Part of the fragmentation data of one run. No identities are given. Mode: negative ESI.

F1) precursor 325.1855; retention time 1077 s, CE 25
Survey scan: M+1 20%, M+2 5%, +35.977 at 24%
325.185 (100), 189.008 (2), 180.040 (1), 99.902 (1)

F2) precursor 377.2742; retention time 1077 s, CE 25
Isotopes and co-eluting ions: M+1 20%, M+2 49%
215.602 (100), 215.582 (86), 187.364 (71), 177.841 (71), 122.027 (78), 98.308 (93)

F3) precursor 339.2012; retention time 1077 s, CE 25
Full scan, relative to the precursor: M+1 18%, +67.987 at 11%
339.201 (100), 216.802 (3), 203.936 (2), 202.964 (5), 182.114 (2), 146.841 (2), 142.953 (2), 134.977 (2), 106.120 (2)

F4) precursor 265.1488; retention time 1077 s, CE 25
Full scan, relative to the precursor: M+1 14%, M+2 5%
265.149 (100), 260.327 (3), 216.999 (4), 112.985 (53), 101.115 (3), 96.959 (7), 94.069 (3), 84.972 (3)

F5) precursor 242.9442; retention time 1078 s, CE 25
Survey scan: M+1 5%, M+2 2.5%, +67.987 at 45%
174.956 (100), 146.961 (27)

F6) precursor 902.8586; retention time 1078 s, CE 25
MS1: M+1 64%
788.953 (90), 597.559 (100), 544.297 (86), 164.922 (82), 135.987 (85)

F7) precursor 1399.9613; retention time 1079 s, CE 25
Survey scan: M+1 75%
838.328 (31), 498.981 (31), 389.213 (46), 308.284 (32), 281.250 (84), 253.219 (100), 152.996 (38)

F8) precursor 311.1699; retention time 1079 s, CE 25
311.170 (88), 301.902 (2), 242.942 (2), 174.956 (100), 146.961 (9)

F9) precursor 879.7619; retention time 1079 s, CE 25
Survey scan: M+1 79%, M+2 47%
759.478 (61), 675.994 (68), 276.949 (56), 222.797 (69), 215.255 (100), 215.235 (75), 101.864 (62), 76.956 (50)

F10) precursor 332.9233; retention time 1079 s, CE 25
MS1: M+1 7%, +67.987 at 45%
308.224 (6), 265.149 (13), 180.975 (7), 112.985 (100)

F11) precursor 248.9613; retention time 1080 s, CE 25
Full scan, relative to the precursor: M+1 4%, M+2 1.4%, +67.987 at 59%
112.985 (100)

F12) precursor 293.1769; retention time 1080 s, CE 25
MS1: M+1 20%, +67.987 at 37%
293.179 (52), 236.106 (100), 221.155 (72), 220.147 (15), 157.011 (60), 125.978 (7), 112.985 (11), 99.920 (6), 89.023 (45)

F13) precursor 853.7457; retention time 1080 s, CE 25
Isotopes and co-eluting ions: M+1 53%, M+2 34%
356.693 (71), 303.418 (62), 217.442 (100), 94.285 (67), 86.614 (67), 83.283 (75), 80.136 (71), 77.439 (75)

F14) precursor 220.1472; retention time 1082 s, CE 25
220.147 (100), 187.887 (6), 177.035 (15), 168.831 (6), 161.857 (9), 160.843 (6), 129.867 (15), 84.990 (7)

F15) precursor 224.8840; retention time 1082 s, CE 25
217.828 (11), 157.087 (19), 157.051 (21), 157.011 (100), 141.912 (62), 123.902 (35), 113.060 (12), 112.985 (15), 102.869 (9), 89.024 (78)

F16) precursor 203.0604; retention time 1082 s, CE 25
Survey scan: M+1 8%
203.060 (27), 201.044 (3), 175.941 (3), 161.894 (3), 161.013 (100), 160.892 (13), 158.997 (4), 156.999 (8), 134.977 (3), 118.966 (9), 116.939 (3), 115.919 (4), 114.938 (21), 99.925 (3)

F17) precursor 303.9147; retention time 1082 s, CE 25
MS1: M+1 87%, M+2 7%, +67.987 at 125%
273.524 (32), 235.926 (100), 209.549 (42), 136.781 (30), 103.220 (31), 90.427 (36)

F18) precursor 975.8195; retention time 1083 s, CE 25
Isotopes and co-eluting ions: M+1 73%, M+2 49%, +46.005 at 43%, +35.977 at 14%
846.003 (100), 154.855 (78), 145.057 (79), 113.989 (86)

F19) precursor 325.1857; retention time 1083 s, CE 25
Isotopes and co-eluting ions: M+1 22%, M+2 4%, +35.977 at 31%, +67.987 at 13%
325.185 (100), 216.457 (1), 189.008 (4), 153.629 (1), 144.903 (2), 86.527 (1), 83.502 (1)

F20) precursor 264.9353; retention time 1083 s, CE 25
112.985 (100), 96.959 (9)

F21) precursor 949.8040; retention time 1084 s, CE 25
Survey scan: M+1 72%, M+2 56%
928.055 (94), 432.949 (80), 350.869 (85), 300.171 (73), 291.747 (100), 271.047 (92), 217.044 (82), 128.006 (78), 123.967 (79)

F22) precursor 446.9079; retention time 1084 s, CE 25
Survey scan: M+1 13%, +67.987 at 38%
242.945 (33), 217.842 (16), 210.418 (16), 174.956 (100), 113.672 (15)

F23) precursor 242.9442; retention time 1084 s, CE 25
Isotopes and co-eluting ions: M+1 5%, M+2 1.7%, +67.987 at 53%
174.956 (100), 146.961 (26)

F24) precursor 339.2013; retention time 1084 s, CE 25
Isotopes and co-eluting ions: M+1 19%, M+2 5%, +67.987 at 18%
339.201 (100), 271.227 (2), 243.038 (2), 216.788 (3)

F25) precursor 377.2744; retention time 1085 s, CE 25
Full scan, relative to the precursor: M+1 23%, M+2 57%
353.944 (58), 217.010 (62), 135.008 (52), 108.093 (49), 104.954 (100)

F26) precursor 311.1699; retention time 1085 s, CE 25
311.170 (96), 242.944 (4), 215.130 (4), 174.956 (100), 146.961 (8)

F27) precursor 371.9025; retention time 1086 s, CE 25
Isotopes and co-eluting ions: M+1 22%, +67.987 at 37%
235.927 (100), 216.250 (38), 90.967 (27), 89.124 (28)

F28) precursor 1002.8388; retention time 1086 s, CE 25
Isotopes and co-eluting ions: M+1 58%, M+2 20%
268.008 (59), 217.846 (69), 217.825 (100), 170.119 (70), 98.042 (54), 96.895 (67)

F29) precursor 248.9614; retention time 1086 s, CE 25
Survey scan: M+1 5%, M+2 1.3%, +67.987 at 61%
112.985 (100)

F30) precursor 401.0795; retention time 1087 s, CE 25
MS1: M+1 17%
357.091 (53), 331.111 (74), 313.100 (29), 237.004 (21), 201.240 (24), 150.982 (23), 112.985 (100)

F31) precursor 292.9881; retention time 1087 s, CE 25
236.106 (100), 221.155 (77), 220.146 (16), 157.011 (65), 144.118 (10), 89.024 (58)

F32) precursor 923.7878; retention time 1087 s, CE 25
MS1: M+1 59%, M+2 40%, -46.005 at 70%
404.637 (78), 391.448 (100), 202.766 (92)

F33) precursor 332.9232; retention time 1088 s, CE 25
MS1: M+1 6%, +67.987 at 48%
301.946 (10), 217.623 (5), 180.973 (8), 112.985 (100), 96.232 (5), 90.774 (5), 83.344 (4)

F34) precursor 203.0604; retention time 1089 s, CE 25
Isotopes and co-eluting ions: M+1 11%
203.061 (26), 201.045 (3), 161.013 (100), 160.892 (8), 158.998 (5), 158.928 (3), 157.087 (3), 156.999 (5), 118.966 (11), 114.938 (17)

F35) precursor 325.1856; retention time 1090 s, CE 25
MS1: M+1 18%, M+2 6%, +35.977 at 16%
325.185 (100), 316.133 (2), 189.008 (2), 144.903 (2), 126.911 (2), 109.871 (2), 100.856 (2)

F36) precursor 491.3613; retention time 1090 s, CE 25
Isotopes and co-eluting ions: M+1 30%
443.666 (100), 237.798 (99), 219.198 (87), 129.017 (100)

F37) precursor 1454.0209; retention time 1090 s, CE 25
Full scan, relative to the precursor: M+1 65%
1213.134 (40), 417.243 (34), 281.250 (100), 279.236 (45), 267.768 (31), 219.049 (41), 152.996 (44), 149.954 (27)

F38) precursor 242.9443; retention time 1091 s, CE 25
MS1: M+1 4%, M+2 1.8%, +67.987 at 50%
174.956 (100), 146.961 (24)

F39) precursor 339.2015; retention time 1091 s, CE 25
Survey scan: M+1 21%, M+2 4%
339.201 (100), 216.797 (3), 203.937 (3), 202.964 (2)

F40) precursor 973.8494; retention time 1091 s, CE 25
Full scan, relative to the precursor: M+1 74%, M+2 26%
301.899 (100), 111.003 (43)

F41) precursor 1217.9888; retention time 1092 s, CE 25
1217.999 (100), 805.664 (69), 398.489 (55), 99.057 (41)

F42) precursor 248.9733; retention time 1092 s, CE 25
248.974 (54), 112.985 (100)

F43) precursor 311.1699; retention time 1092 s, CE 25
311.170 (98), 242.944 (4), 223.041 (2), 215.141 (2), 174.956 (100), 146.961 (8)

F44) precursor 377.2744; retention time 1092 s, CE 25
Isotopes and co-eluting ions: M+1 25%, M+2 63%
343.374 (58), 318.271 (60), 295.358 (57), 216.993 (85), 104.953 (100), 92.105 (51)

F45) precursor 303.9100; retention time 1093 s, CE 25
301.943 (45), 289.626 (39), 260.554 (47), 235.927 (100), 90.831 (38)

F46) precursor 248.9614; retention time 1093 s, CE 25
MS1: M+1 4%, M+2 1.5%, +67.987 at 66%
112.985 (100)

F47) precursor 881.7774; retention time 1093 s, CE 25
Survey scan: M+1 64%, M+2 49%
752.657 (100), 641.511 (100), 195.035 (90), 189.802 (98)

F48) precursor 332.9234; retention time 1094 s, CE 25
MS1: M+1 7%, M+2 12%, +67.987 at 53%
308.716 (5), 265.150 (24), 180.973 (8), 151.947 (5), 112.985 (100), 112.925 (4)

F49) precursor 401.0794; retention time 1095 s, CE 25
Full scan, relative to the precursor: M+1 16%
357.091 (43), 331.110 (60), 326.061 (18), 313.098 (20), 310.941 (17), 310.009 (19), 180.974 (25), 112.985 (100)

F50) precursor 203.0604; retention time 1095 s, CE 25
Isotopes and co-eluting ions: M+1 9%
203.060 (22), 161.013 (100), 160.892 (15), 159.893 (3), 158.996 (3), 156.999 (7), 118.965 (11), 116.939 (5), 115.920 (5), 114.938 (22), 102.875 (3)

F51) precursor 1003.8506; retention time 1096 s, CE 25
895.233 (87), 751.477 (92), 733.575 (96), 553.708 (100), 445.772 (87), 377.369 (83), 365.357 (77), 295.061 (80), 294.185 (90), 232.978 (76), 178.128 (76)

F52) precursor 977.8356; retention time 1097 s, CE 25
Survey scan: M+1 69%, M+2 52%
418.739 (100), 406.826 (94), 77.709 (95)

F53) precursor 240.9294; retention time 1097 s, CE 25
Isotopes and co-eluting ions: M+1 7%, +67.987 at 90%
173.118 (9), 142.116 (6), 112.985 (9), 104.953 (100)

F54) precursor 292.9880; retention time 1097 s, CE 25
236.106 (100), 221.155 (75), 220.148 (11), 157.012 (41), 102.089 (6), 89.023 (38)

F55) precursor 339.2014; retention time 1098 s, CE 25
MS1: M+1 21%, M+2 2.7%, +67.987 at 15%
339.201 (100), 263.233 (2), 260.932 (2), 159.945 (2), 158.927 (2)

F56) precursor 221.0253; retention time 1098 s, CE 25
221.025 (100), 214.180 (30), 188.889 (19), 177.035 (96), 160.893 (22), 153.017 (32), 133.046 (16), 131.997 (13), 94.925 (13)

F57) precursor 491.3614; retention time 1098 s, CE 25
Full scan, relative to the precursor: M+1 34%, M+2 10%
339.205 (96), 254.042 (100), 250.008 (95), 113.856 (96)

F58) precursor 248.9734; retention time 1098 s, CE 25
248.974 (70), 180.973 (3), 112.985 (100)

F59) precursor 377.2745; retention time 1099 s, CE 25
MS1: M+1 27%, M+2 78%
310.013 (33), 215.185 (54), 215.167 (37), 112.985 (45), 104.953 (100)

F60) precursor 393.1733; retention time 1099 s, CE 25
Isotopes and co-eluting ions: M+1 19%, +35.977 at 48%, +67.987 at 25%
325.186 (100), 191.812 (16), 189.009 (17), 116.000 (14), 93.039 (17), 82.871 (15)

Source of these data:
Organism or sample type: Homo sapiens
Mass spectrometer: ABI Sciex 6600 TripleTOF
Study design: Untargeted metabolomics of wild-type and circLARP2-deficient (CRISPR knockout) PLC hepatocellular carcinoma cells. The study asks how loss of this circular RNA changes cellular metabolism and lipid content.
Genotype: wild type
Material: Cultured cells
Strain: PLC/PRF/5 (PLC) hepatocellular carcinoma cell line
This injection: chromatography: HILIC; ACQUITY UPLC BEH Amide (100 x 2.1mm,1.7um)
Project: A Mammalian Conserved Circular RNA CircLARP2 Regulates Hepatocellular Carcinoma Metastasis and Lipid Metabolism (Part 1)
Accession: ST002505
